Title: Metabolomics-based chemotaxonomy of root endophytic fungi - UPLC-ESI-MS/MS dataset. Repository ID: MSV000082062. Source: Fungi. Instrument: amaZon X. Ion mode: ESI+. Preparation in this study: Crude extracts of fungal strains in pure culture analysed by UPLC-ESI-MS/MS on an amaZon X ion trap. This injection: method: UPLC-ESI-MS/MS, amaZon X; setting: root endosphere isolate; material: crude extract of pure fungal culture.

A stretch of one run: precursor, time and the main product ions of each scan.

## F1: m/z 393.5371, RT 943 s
[156.9989 2]
[173.1212 3]
[199.0298 7]
[209.0683 3]
[211.0675 7]
[213.1153 4]
[215.0536 3]
[223.0746 3]
[225.0792 4]
[226.0922 2]
[227.1085 3]
[235.0577 3]
[241.0449 2]
[249.0721 4]
[251.1668 6]
[252.0893 3]
[253.0995 4]
[267.1136 22]
[268.1047 100]
[269.1356 44]
[270.1337 5]
[283.1921 4]
[291.1234 2]
[309.1227 6]
[310.1203 2]
[335.1835 13]
[336.1878 4]
[375.2523 5]

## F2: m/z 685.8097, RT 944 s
[339.2719 10]
[370.8658 16]
[401.1782 12]
[406.9279 12]
[407.1527 11]
[431.0537 13]
[433.8965 10]
[438.6781 17]
[471.1779 18]
[489.3538 18]
[513.3656 12]
[515.2784 100]
[516.2410 9]
[531.2911 9]
[552.6744 7]
[611.1599 18]
[619.2717 11]
[621.2769 14]
[628.3970 34]
[629.3298 20]
[632.8969 12]
[634.7405 15]
[649.6466 23]
[655.1470 38]
[664.3730 9]
[674.2095 14]
[676.2090 13]
[683.2988 53]

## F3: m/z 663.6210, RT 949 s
[490.2886 5]
[491.2267 2]
[495.1774 25]
[496.2627 13]
[497.2462 3]
[551.2620 83]
[552.2484 35]
[553.1580 5]
[607.2665 100]
[607.9264 3]
[608.2938 28]
[609.2965 5]

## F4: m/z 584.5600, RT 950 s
[236.9596 9]
[242.0287 5]
[271.7191 9]
[272.0416 43]
[273.0412 12]
[285.2091 5]
[301.2165 7]
[302.0432 14]
[303.1737 8]
[341.7405 6]
[383.2921 18]
[453.3656 4]
[455.2315 5]
[480.3968 7]
[487.3035 4]
[494.3043 6]
[496.2051 9]
[504.2095 6]
[510.2039 10]
[511.2286 5]
[530.1469 4]
[542.2601 5]
[552.3079 6]
[554.2925 100]
[555.2212 12]
[565.3785 12]
[566.0247 6]
[568.1592 5]

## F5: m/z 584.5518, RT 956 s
[267.0576 13]
[272.0795 64]
[301.0727 13]
[302.0470 28]
[317.1435 10]
[325.1424 9]
[326.4052 11]
[327.0296 15]
[327.2088 11]
[341.0315 9]
[343.2047 10]
[371.1378 29]
[413.2165 10]
[415.1843 13]
[446.7169 9]
[468.1902 17]
[503.9907 10]
[507.3098 19]
[510.2698 10]
[511.1544 11]
[553.2628 25]
[554.2416 100]
[555.2710 29]
[565.0245 13]
[565.3452 30]
[566.3279 19]
[567.2925 14]
[568.3947 17]

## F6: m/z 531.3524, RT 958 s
[177.0194 7]
[195.0153 100]
[195.8654 8]
[240.2075 8]
[251.0074 49]
[251.8709 6]
[303.1203 12]
[313.1588 7]
[328.2095 6]
[337.2054 23]
[349.0574 20]
[357.2491 12]
[359.1166 11]
[360.0224 12]
[361.1044 6]
[375.2260 11]
[420.2579 8]
[463.0854 8]
[483.3038 7]
[484.4853 7]
[485.2587 9]
[495.1760 8]
[511.4754 12]
[513.1433 10]
[513.3497 7]
[515.2632 15]
[529.3645 17]
[529.5780 6]

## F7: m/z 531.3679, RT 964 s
[195.0313 30]
[211.0531 16]
[249.0336 22]
[267.0816 15]
[273.1672 43]
[301.0765 19]
[305.0423 23]
[311.1890 16]
[331.1967 28]
[334.2181 16]
[337.1711 32]
[345.0886 100]
[346.1220 23]
[349.1909 32]
[350.1720 26]
[362.7804 19]
[431.1467 17]
[463.3411 19]
[463.7829 15]
[472.1739 24]
[473.3265 26]
[486.1919 15]
[487.1992 47]
[490.4311 20]
[512.2495 33]
[513.1616 21]
[514.1743 30]
[514.9130 30]

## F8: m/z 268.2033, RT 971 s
[100.0476 15]
[110.9908 3]
[134.0151 4]
[138.9326 5]
[139.1164 6]
[149.9623 5]
[154.9815 69]
[160.9589 5]
[174.9504 10]
[176.7952 10]
[195.9282 5]
[210.1970 19]
[211.0192 100]
[211.8769 4]
[212.1213 3]
[218.9906 3]
[226.1614 3]
[227.1165 7]
[233.1156 3]
[238.2093 3]
[249.0530 6]
[250.0230 18]
[251.1280 8]

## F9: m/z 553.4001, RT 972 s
[264.9921 12]
[298.2339 26]
[299.1000 20]
[299.3505 20]
[311.2933 14]
[313.0816 100]
[314.1255 31]
[327.1203 36]
[342.2265 13]
[410.2570 11]
[439.2841 12]
[441.1448 11]
[465.1288 36]
[466.0987 20]
[484.2343 21]
[485.2350 17]
[497.3131 12]
[507.1959 36]
[509.1849 11]
[511.2162 35]
[512.2950 17]
[523.2464 13]
[531.7642 16]
[534.0520 14]
[534.3530 26]
[535.4295 30]
[536.3959 22]
[551.3378 76]

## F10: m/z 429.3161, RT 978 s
[138.8967 29]
[148.9995 33]
[164.9362 48]
[182.9797 35]
[216.9617 33]
[226.9154 26]
[244.2703 28]
[245.8734 33]
[247.2106 38]
[256.2048 48]
[257.1089 29]
[293.0844 25]
[309.0844 30]
[311.1376 33]
[311.3678 26]
[326.1783 29]
[368.2719 34]
[382.1428 40]
[387.0216 27]
[390.1781 45]
[402.2873 34]
[409.3803 100]
[410.2130 57]
[411.2141 73]
[411.9966 29]
[413.2544 40]
[415.7409 46]
[427.7115 33]

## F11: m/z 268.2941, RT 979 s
[100.0976 6]
[110.0532 5]
[112.0528 3]
[123.0306 11]
[135.0529 5]
[141.0533 3]
[149.1379 9]
[149.9987 3]
[152.9904 9]
[154.9405 48]
[168.9906 4]
[174.9955 12]
[182.1038 10]
[185.0844 3]
[191.0843 5]
[196.0217 4]
[207.1140 6]
[209.1151 3]
[210.2332 3]
[210.9832 100]
[211.9537 4]
[213.0659 3]
[219.9284 4]
[224.2408 10]
[226.2193 18]
[238.1158 2]
[248.1039 5]
[249.9712 13]

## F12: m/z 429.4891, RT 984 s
[145.0840 20]
[162.2093 31]
[226.8292 53]
[245.0820 23]
[247.0428 23]
[259.7515 48]
[261.1087 19]
[283.2718 17]
[287.0755 21]
[289.1845 20]
[309.2368 73]
[311.2594 100]
[312.1873 23]
[315.1268 26]
[329.3033 23]
[348.1155 17]
[351.9174 21]
[362.7661 52]
[371.0562 27]
[383.0948 44]
[385.3031 18]
[386.6948 37]
[387.1009 32]
[402.1555 26]
[410.2291 95]
[410.9289 23]
[411.1788 53]
[412.1997 40]

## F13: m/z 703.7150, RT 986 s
[366.9604 33]
[389.0507 44]
[411.0029 27]
[416.1738 30]
[420.2163 26]
[422.1169 23]
[431.0206 23]
[442.7718 28]
[448.9910 36]
[479.2286 31]
[482.3346 26]
[506.2101 23]
[536.8538 25]
[562.6525 23]
[576.6490 46]
[590.6088 25]
[608.2596 59]
[616.3249 71]
[628.9697 48]
[631.1855 38]
[633.3317 37]
[634.1865 66]
[667.3005 100]
[669.3388 37]
[685.3693 61]
[685.8902 37]
[687.3165 39]
[701.4970 27]

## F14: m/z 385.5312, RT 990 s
[109.0667 7]
[123.0796 4]
[131.0649 4]
[145.0604 6]
[159.1511 9]
[163.0796 7]
[173.0980 5]
[175.0967 6]
[177.0285 5]
[187.0830 6]
[199.0913 4]
[201.1653 7]
[203.1340 5]
[205.1775 7]
[213.1272 8]
[215.0708 12]
[227.1633 7]
[231.1357 5]
[241.1283 14]
[255.1069 16]
[256.1177 4]
[259.1469 7]
[271.1244 5]
[297.1697 5]
[311.2690 6]
[324.2931 5]
[367.2791 100]
[368.2727 27]

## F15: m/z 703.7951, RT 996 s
[199.1469 7]
[263.0508 16]
[264.0359 6]
[285.8965 6]
[419.1189 64]
[420.1023 17]
[421.1215 4]
[435.3489 5]
[439.1157 3]
[447.3978 3]
[465.3656 2]
[469.2091 2]
[509.3345 5]
[525.3344 4]
[528.7406 4]
[529.8967 3]
[544.1157 2]
[548.0734 6]
[552.1784 5]
[566.5249 6]
[569.2917 100]
[569.8154 3]
[570.3179 30]
[571.1780 2]
[635.3706 6]
[636.4276 2]
[669.2724 4]
[685.4863 2]

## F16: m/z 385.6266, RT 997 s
[109.0242 11]
[145.0563 4]
[147.1157 4]
[149.1289 4]
[163.0500 12]
[173.0134 7]
[177.0692 5]
[185.1175 5]
[187.0766 4]
[189.2226 5]
[199.0969 7]
[201.0972 10]
[205.0609 6]
[217.0814 4]
[227.0244 13]
[241.1227 13]
[242.1642 5]
[243.1300 5]
[255.0923 21]
[258.3004 6]
[271.2156 8]
[297.2037 4]
[299.1422 8]
[311.2427 6]
[315.2444 5]
[324.2424 10]
[367.2677 100]
[368.3132 21]

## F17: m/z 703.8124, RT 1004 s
[262.8625 10]
[264.0843 5]
[303.3025 6]
[350.9905 5]
[380.1156 6]
[419.1540 80]
[420.0936 28]
[426.3032 7]
[450.2431 8]
[468.2114 7]
[503.3228 18]
[525.1782 7]
[569.3208 100]
[570.2704 19]
[571.2310 7]
[573.8585 5]
[577.4955 11]
[579.5316 9]
[592.1781 8]
[622.8023 14]
[648.3837 9]
[659.1799 7]
[662.8342 7]
[669.2723 6]
[685.2487 5]
[686.6783 11]
[687.2735 13]
[701.5256 7]

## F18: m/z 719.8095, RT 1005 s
[333.0878 8]
[341.2170 13]
[346.8030 8]
[350.0217 11]
[409.2052 15]
[433.8354 9]
[467.2093 8]
[517.0850 8]
[552.1471 12]
[553.2740 8]
[553.8352 8]
[572.5382 11]
[574.3344 11]
[575.2718 13]
[589.3043 9]
[607.3430 21]
[608.4153 28]
[613.2023 17]
[631.1815 7]
[672.1945 100]
[673.2753 69]
[674.1780 87]
[675.2314 10]
[675.5643 11]
[682.2456 7]
[704.3395 8]
[708.4913 18]
[709.7720 7]

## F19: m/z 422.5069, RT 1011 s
[120.0193 2]
[134.0379 19]
[148.0571 13]
[162.0381 3]
[194.9540 2]
[322.1797 2]
[336.2045 100]
[337.2086 33]
[338.2289 6]
[350.2323 13]
[351.2549 8]
[352.2132 2]
[364.2124 2]
[365.3570 2]

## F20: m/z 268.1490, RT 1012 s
[100.1292 10]
[107.0788 10]
[109.0158 14]
[121.0259 18]
[123.0238 5]
[129.9171 4]
[132.9811 4]
[133.9277 4]
[150.0601 4]
[150.9906 8]
[154.1331 5]
[154.9068 62]
[174.8653 15]
[182.0732 10]
[184.0245 5]
[192.9929 4]
[193.7720 5]
[210.1293 3]
[211.0315 100]
[211.9793 16]
[224.1154 4]
[233.0532 4]
[239.1172 6]
[250.0576 6]
[251.1810 5]

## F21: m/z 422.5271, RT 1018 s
[134.0755 5]
[148.0338 12]
[149.0439 2]
[162.0350 2]
[321.1174 3]
[322.2402 4]
[336.2010 100]
[337.1892 32]
[338.2135 5]
[350.1973 9]
[351.2479 7]
[352.7088 2]
[365.3153 3]

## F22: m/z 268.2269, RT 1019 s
[100.0775 3]
[112.0529 5]
[123.0531 5]
[124.1469 3]
[127.9905 5]
[141.9556 3]
[153.0217 6]
[154.9388 51]
[157.0530 6]
[166.8345 3]
[168.0531 4]
[170.1781 5]
[174.1547 5]
[174.8634 8]
[175.9925 6]
[191.2105 4]
[194.8347 3]
[199.0464 3]
[205.0842 6]
[206.0219 5]
[209.1469 4]
[210.9660 100]
[212.0517 4]
[222.8026 3]
[224.0531 6]
[226.1885 19]
[250.0165 5]
[250.2016 4]

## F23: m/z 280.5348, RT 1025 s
[108.9285 6]
[109.1245 10]
[110.0699 6]
[112.0443 29]
[119.0899 17]
[120.0188 6]
[121.0423 7]
[125.9592 8]
[135.1763 10]
[136.1309 9]
[139.9949 10]
[148.9634 6]
[150.0426 8]
[153.0149 17]
[161.0361 8]
[163.1166 7]
[163.8680 6]
[179.9995 100]
[181.9653 14]
[207.0841 6]
[215.0843 8]
[230.0845 17]
[238.2172 6]
[248.9384 8]
[252.2168 13]
[261.0389 7]
[263.0735 11]
[266.9110 8]

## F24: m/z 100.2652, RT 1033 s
[100.2094 100]
[100.4417 16]

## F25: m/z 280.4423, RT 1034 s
[109.1058 16]
[110.0508 12]
[111.0650 12]
[112.0258 19]
[114.0210 9]
[119.1362 12]
[122.0709 8]
[126.0815 7]
[133.1078 11]
[134.1154 7]
[135.0085 13]
[138.1243 15]
[139.0262 13]
[147.8912 10]
[148.9684 12]
[154.0399 12]
[164.9907 7]
[168.0789 14]
[173.1038 19]
[179.9642 100]
[182.0296 12]
[194.9192 7]
[196.1637 22]
[204.8640 7]
[234.0500 9]
[238.0350 13]
[248.8684 8]
[259.9638 10]

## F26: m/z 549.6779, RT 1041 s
[227.1162 4]
[242.1361 9]
[270.1659 69]
[271.1867 18]
[298.2015 8]
[299.2414 6]
[309.0551 7]
[311.2021 4]
[326.3444 8]
[342.2097 5]
[355.3185 27]
[356.2832 18]
[367.3681 4]
[377.1849 100]
[378.1312 25]
[380.7893 6]
[383.2749 30]
[405.2237 62]
[406.1986 17]
[409.0284 4]
[436.2939 8]
[465.1566 8]
[482.3011 4]
[490.0534 6]
[502.3748 4]
[531.5636 6]
[532.3065 8]
[533.3694 6]

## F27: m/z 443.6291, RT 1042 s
[174.9801 16]
[191.1300 16]
[226.8536 18]
[238.8311 15]
[244.1854 12]
[261.0459 61]
[269.2399 12]
[275.2529 16]
[283.2328 12]
[296.7193 11]
[306.7416 100]
[308.8086 68]
[309.2282 11]
[312.2235 10]
[344.1880 11]
[355.2912 20]
[356.0752 11]
[373.6549 11]
[374.7545 34]
[385.0036 11]
[399.2384 10]
[411.7576 13]
[420.4995 11]
[424.3354 11]
[425.2640 34]
[426.0420 10]
[426.3819 12]
[427.1793 34]

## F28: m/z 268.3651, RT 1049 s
[100.9672 3]
[107.1157 2]
[109.0215 3]
[111.9906 3]
[113.0870 3]
[136.0195 2]
[147.9908 2]
[152.0532 4]
[154.9085 44]
[168.1179 2]
[171.1472 3]
[174.8152 23]
[176.8937 9]
[179.0845 4]
[206.0630 3]
[207.9906 3]
[210.9784 100]
[211.9740 3]
[215.1157 2]
[224.2740 5]
[226.2664 5]
[226.9593 4]
[242.9285 4]
[248.1843 3]

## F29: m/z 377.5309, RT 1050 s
[171.0605 4]
[183.0786 10]
[195.0802 7]
[197.0571 7]
[199.0863 6]
[209.0521 9]
[213.0957 7]
[223.0880 8]
[225.1312 5]
[227.1502 7]
[237.0964 7]
[251.1361 37]
[252.1142 11]
[253.1687 21]
[254.1419 4]
[267.1460 4]
[269.1573 5]
[279.1721 8]
[283.2171 12]
[284.1816 4]
[293.1578 100]
[294.1824 18]
[297.1744 13]
[307.1708 20]
[308.1659 5]
[311.0628 7]
[321.1494 4]
[335.1951 5]

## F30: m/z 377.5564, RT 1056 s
[155.1151 5]
[168.9899 4]
[171.0670 4]
[183.0649 9]
[195.0342 10]
[197.0278 6]
[209.1289 7]
[213.1111 6]
[225.0220 5]
[227.1584 9]
[237.1089 6]
[239.1191 4]
[249.9819 4]
[251.1347 26]
[252.1064 4]
[253.0942 24]
[265.0965 4]
[269.1359 9]
[279.1228 4]
[283.1602 12]
[293.1358 100]
[294.1797 18]
[295.1575 4]
[297.1752 8]
[307.1480 17]
[308.7323 15]
[321.1031 4]
[335.1796 7]

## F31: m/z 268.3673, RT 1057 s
[100.0276 7]
[107.0843 6]
[109.0217 6]
[127.9921 7]
[135.0454 8]
[135.9368 5]
[137.9590 7]
[149.9311 4]
[154.9433 100]
[174.9086 30]
[176.7983 7]
[184.1164 18]
[188.9593 5]
[196.1177 4]
[207.0218 7]
[208.1125 9]
[211.0083 81]
[211.9616 5]
[223.9594 4]
[226.0826 8]
[226.2160 6]
[237.0848 3]
[246.8028 8]
[248.2377 6]
[250.0015 6]
[250.2256 10]
[251.2262 9]
[252.1545 4]

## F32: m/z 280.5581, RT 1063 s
[105.0524 10]
[109.1295 19]
[110.0378 12]
[112.0724 13]
[119.0288 6]
[120.0341 10]
[121.0837 7]
[126.0794 12]
[147.8686 7]
[152.9062 7]
[154.0457 7]
[163.9594 6]
[179.9936 100]
[180.9527 15]
[182.0119 21]
[187.9659 11]
[194.9202 12]
[196.1634 7]
[196.9898 12]
[206.9395 7]
[219.8976 6]
[220.9973 6]
[243.1873 12]
[244.0529 11]
[248.0177 8]
[248.9599 11]
[252.0854 17]
[260.9437 9]

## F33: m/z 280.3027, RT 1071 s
[123.0468 9]
[124.9341 10]
[133.1566 7]
[135.0823 6]
[149.0730 5]
[150.1192 6]
[152.9916 9]
[167.8371 6]
[169.1634 6]
[179.9675 100]
[180.9891 20]
[182.0685 20]
[190.9699 7]
[194.2334 7]
[196.2271 5]
[213.0267 7]
[219.0471 7]
[223.1474 5]
[225.1781 6]
[231.0534 6]
[243.1489 6]
[248.0099 6]
[248.9901 7]
[254.2100 5]
[260.0789 5]
[261.1412 16]
[261.8523 7]
[268.8831 5]

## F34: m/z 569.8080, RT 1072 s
[226.9890 18]
[235.0635 100]
[236.0346 13]
[284.2429 12]
[291.0393 76]
[317.1781 15]
[318.0217 13]
[326.0218 11]
[327.1154 8]
[328.1343 15]
[333.1782 11]
[339.0381 10]
[371.1872 38]
[393.2406 8]
[478.1756 11]
[495.1647 13]
[496.3111 11]
[498.1163 10]
[523.9570 14]
[525.0624 10]
[525.9004 16]
[541.3101 9]
[550.1859 20]
[550.4536 14]
[550.7121 8]
[551.3151 31]
[552.3287 19]
[565.6923 9]

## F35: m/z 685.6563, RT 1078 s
[427.2406 8]
[428.4583 9]
[428.8943 13]
[476.1157 8]
[489.2137 8]
[548.5540 10]
[573.4099 7]
[611.6221 8]
[615.4969 8]
[616.3838 12]
[631.0557 7]
[639.3101 8]
[640.0330 7]
[650.5578 12]
[654.1038 8]
[654.5858 7]
[661.8978 7]
[662.3265 13]
[664.2909 8]
[665.1417 12]
[666.6304 12]
[667.4845 35]
[668.3032 10]
[670.9855 10]
[674.2591 10]
[674.5696 13]
[674.8589 10]
[683.4583 100]

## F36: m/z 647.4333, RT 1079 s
[234.9448 9]
[253.0870 3]
[272.9584 4]
[291.0470 7]
[311.1849 3]
[329.1429 10]
[335.1291 6]
[337.1924 3]
[347.1366 14]
[348.1316 4]
[367.0994 6]
[385.1823 23]
[386.1356 10]
[403.1099 4]
[441.2297 100]
[442.2240 28]
[481.1877 3]
[535.2661 8]
[536.1721 4]
[546.3591 3]
[591.2936 50]
[592.2791 17]
[593.2488 4]
[600.2615 4]
[601.4709 16]
[602.3914 12]
[605.1774 3]
[605.9021 3]

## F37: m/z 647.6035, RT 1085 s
[189.0603 3]
[235.0133 5]
[273.0087 4]
[291.0175 4]
[291.9989 3]
[311.1317 3]
[329.0794 12]
[330.1088 6]
[335.1150 9]
[339.1438 3]
[347.0781 9]
[348.1232 3]
[385.1695 36]
[386.2271 8]
[387.2796 3]
[403.1458 3]
[423.1419 4]
[441.2285 100]
[442.2171 28]
[535.2952 6]
[536.2528 5]
[591.3306 37]
[592.2947 13]
[601.4297 19]
[602.4548 8]
[603.5337 2]
[604.7522 3]
[625.9274 3]

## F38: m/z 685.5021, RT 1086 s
[413.1154 84]
[414.2332 21]
[427.2134 24]
[429.0301 19]
[599.6782 13]
[600.2404 15]
[615.4678 14]
[616.4106 14]
[618.8968 15]
[638.3430 14]
[639.4404 18]
[640.3105 32]
[644.6069 21]
[647.2376 13]
[647.6705 19]
[648.9913 14]
[649.2844 20]
[650.3486 27]
[660.4238 17]
[663.7070 18]
[665.2980 13]
[667.4512 64]
[668.4196 52]
[672.2052 14]
[674.8423 19]
[675.9246 18]
[683.3589 100]
[683.6097 15]

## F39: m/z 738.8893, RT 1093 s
[236.0562 18]
[369.2849 2]
[456.3358 100]
[457.3246 33]
[458.4118 4]
[474.3390 68]
[475.3265 16]
[480.3226 3]
[482.3130 51]
[483.3756 17]
[484.2946 2]
[500.2972 15]
[501.3836 3]
[538.4618 2]
[599.3944 3]
[675.3694 2]
[691.5417 2]
[695.3865 3]
[708.8036 2]
[719.1237 3]

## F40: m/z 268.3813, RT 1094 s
[109.0528 12]
[154.9838 36]
[165.9745 20]
[174.8358 100]
[176.8625 22]
[185.9243 30]
[187.9854 15]
[204.9179 14]
[210.9908 14]
[212.9280 15]
[244.7292 20]
[245.7915 32]
[247.7330 27]
[247.9671 14]
[248.9605 19]
[250.0848 38]
[266.1728 18]

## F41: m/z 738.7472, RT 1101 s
[236.1077 17]
[237.0519 3]
[369.2772 3]
[412.3292 4]
[456.3304 100]
[457.3582 29]
[458.3033 3]
[474.3367 47]
[475.3136 11]
[480.3121 4]
[481.3882 2]
[482.3158 45]
[483.2911 22]
[484.3472 4]
[500.3429 11]
[538.4008 2]
[556.4890 3]
[557.4409 2]
[719.8575 5]

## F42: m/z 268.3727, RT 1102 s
[149.8806 24]
[150.1363 29]
[151.1476 36]
[154.9709 43]
[174.8260 44]
[185.9972 56]
[186.9776 17]
[188.0609 24]
[209.1482 17]
[212.0137 33]
[226.1491 25]
[239.1295 17]
[245.8599 50]
[248.1492 23]
[248.9780 37]
[250.0376 100]
[263.8344 23]
[265.9322 24]
[266.3058 26]
[266.7999 30]

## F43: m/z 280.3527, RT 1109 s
[109.0377 3]
[119.9226 3]
[125.1492 4]
[149.0140 4]
[150.1114 5]
[152.9734 12]
[154.0706 4]
[162.1472 2]
[164.0024 3]
[178.9678 3]
[180.0016 100]
[180.9135 2]
[182.0112 23]
[189.0395 3]
[192.0069 3]
[209.9699 3]
[215.9044 2]
[244.9971 2]
[248.0551 7]
[249.0299 11]
[252.1265 7]
[260.8245 3]
[261.8171 3]
[262.1146 9]
[275.9435 7]
[276.3237 2]
[276.9978 3]
[277.8947 2]

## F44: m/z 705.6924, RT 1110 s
[453.1862 31]
[563.4335 100]
[564.3129 20]
[565.4490 12]
[587.2941 25]
[605.4628 13]
[606.4176 11]
[606.8486 12]
[607.3815 15]
[607.7124 12]
[637.8661 13]
[657.2405 23]
[658.0829 15]
[658.4220 24]
[658.9758 43]
[659.3554 11]
[661.0612 15]
[666.7415 19]
[668.1243 13]
[674.0798 15]
[677.5941 11]
[678.7971 28]
[680.6607 15]
[681.7083 17]
[683.1458 17]
[685.8939 26]
[688.4688 19]
[692.6274 11]

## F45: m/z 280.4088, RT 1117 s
[122.9784 3]
[126.0646 2]
[147.9833 3]
[149.0904 4]
[152.9951 11]
[153.8969 3]
[178.0425 3]
[179.9963 100]
[182.0155 11]
[188.0087 3]
[196.1297 2]
[223.1681 2]
[230.0454 4]
[248.1046 8]
[249.0698 9]
[252.1199 6]
[252.9597 2]
[258.0404 3]
[258.9598 2]
[261.1360 2]
[262.0720 2]
[275.8945 5]
[276.8981 4]
[277.2960 3]
[277.8737 5]
[278.7941 3]

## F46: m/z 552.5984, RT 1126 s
[359.8497 9]
[361.8437 100]
[362.8721 10]
[453.1795 7]
[455.1464 14]
[490.1132 8]
[490.5503 15]
[490.9354 13]
[491.1774 11]
[491.6718 17]
[492.1711 13]
[492.5424 19]
[492.9348 13]
[493.3962 20]
[494.1272 15]
[496.1369 14]
[499.0591 8]
[507.8567 10]
[509.5979 7]
[513.2050 8]
[522.6794 10]
[522.9803 15]
[523.3724 9]
[523.6375 18]
[531.3289 9]
[533.4460 20]
[533.8173 8]
[535.7708 7]

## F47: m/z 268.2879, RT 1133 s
[154.9445 15]
[176.9596 31]
[183.2093 23]
[210.9102 61]
[239.8551 15]
[249.0392 19]
[250.0965 100]
[251.0159 24]

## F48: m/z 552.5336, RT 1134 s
[270.2331 8]
[361.8419 100]
[362.8438 20]
[455.1711 12]
[477.0785 7]
[490.0946 12]
[490.8491 14]
[491.1684 15]
[491.7220 21]
[492.0390 22]
[492.4806 14]
[492.8954 8]
[493.2085 19]
[494.1775 14]
[495.2496 13]
[496.4950 10]
[499.5733 10]
[501.7213 7]
[511.1804 8]
[518.9807 8]
[522.8146 20]
[523.5433 17]
[523.8918 12]
[524.9873 7]
[528.1830 8]
[532.6060 9]
[533.5183 9]
[550.6655 7]

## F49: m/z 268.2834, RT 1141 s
[128.0220 22]
[174.8285 26]
[206.9817 30]
[223.9282 25]
[226.8968 20]
[240.0973 36]
[244.8545 23]
[249.1393 38]
[250.0260 100]
[253.8880 43]
[257.0839 29]
[265.2950 39]

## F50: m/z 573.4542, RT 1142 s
[340.1230 70]
[354.1829 72]
[354.3350 18]
[394.8028 26]
[406.0846 53]
[410.2098 59]
[421.1467 52]
[442.7720 40]
[453.3352 45]
[454.2408 56]
[471.0857 22]
[487.8348 67]
[513.7338 22]
[527.6586 27]
[527.8793 59]
[528.5852 19]
[531.2141 27]
[532.8029 49]
[534.1932 66]
[535.4960 24]
[536.6469 36]
[537.7009 66]
[539.6780 37]
[551.5847 27]
[553.3967 60]
[553.8107 95]
[555.2455 100]
[556.4594 51]

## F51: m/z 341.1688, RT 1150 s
[102.0179 23]
[109.1033 51]
[123.0454 61]
[125.0373 16]
[135.0552 47]
[137.0799 16]
[149.0619 35]
[152.0282 30]
[166.1469 17]
[199.0519 34]
[199.8032 17]
[201.2406 38]
[231.0845 24]
[247.1637 62]
[249.1154 40]
[258.2418 24]
[265.1902 73]
[267.2616 34]
[268.0529 22]
[285.1943 100]
[286.0547 19]
[312.0888 21]
[313.1227 20]
[316.1470 16]
[321.1919 16]
[322.2696 18]
[323.9578 16]
[337.9594 17]
